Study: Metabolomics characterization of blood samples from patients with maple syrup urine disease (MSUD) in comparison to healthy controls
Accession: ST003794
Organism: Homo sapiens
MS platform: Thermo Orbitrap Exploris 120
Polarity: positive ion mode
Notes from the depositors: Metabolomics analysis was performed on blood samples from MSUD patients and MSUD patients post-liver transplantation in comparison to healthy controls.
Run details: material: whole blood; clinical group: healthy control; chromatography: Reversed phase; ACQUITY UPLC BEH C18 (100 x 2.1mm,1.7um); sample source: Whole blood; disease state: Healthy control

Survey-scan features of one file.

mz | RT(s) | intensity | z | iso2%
720.691 | 28 | 7.2e5 | - | -
532.702 | 28 | 7.1e5 | - | -
654.701 | 28 | 6.2e5 | - | -
600.690 | 28 | 6.1e5 | - | -
534.700 | 28 | 5.7e5 | - | -
470.804 | 28 | 5.3e5 | - | -
213.207 | 28 | 5.2e5 | - | -
636.730 | 28 | 5.0e5 | - | -
504.750 | 28 | 4.7e5 | - | -
602.688 | 28 | 4.7e5 | - | -
554.766 | 28 | 4.6e5 | - | -
520.724 | 28 | 4.5e5 | - | -
704.716 | 28 | 3.9e5 | - | -
364.800 | 28 | 3.7e5 | - | -
348.827 | 28 | 3.7e5 | - | -
686.653 | 28 | 2.8e5 | - | -
706.713 | 28 | 2.7e5 | - | -
780.645 | 28 | 2.6e5 | - | -
400.819 | 29 | 1.3e6 | - | -
518.726 | 29 | 1.3e6 | - | -
348.806 | 29 | 1.2e6 | - | -
486.778 | 29 | 1.2e6 | - | -
448.741 | 29 | 1.0e6 | - | -
468.807 | 29 | 8.3e5 | - | -
364.780 | 29 | 7.5e5 | - | -
402.817 | 29 | 7.1e5 | - | -
644.672 | 29 | 6.7e5 | - | -
450.738 | 29 | 6.6e5 | - | -
642.675 | 29 | 6.0e5 | - | -
660.647 | 29 | 5.4e5 | - | -
658.649 | 29 | 5.3e5 | - | -
436.762 | 29 | 4.6e5 | - | -
366.778 | 29 | 4.5e5 | - | -
712.659 | 29 | 4.2e5 | - | -
334.829 | 29 | 3.9e5 | - | -
420.789 | 29 | 3.8e5 | - | -
384.846 | 29 | 3.6e5 | - | -
628.699 | 29 | 3.5e5 | - | -
316.858 | 29 | 3.3e5 | - | -
408.762 | 29 | 1.5e6 | - | -
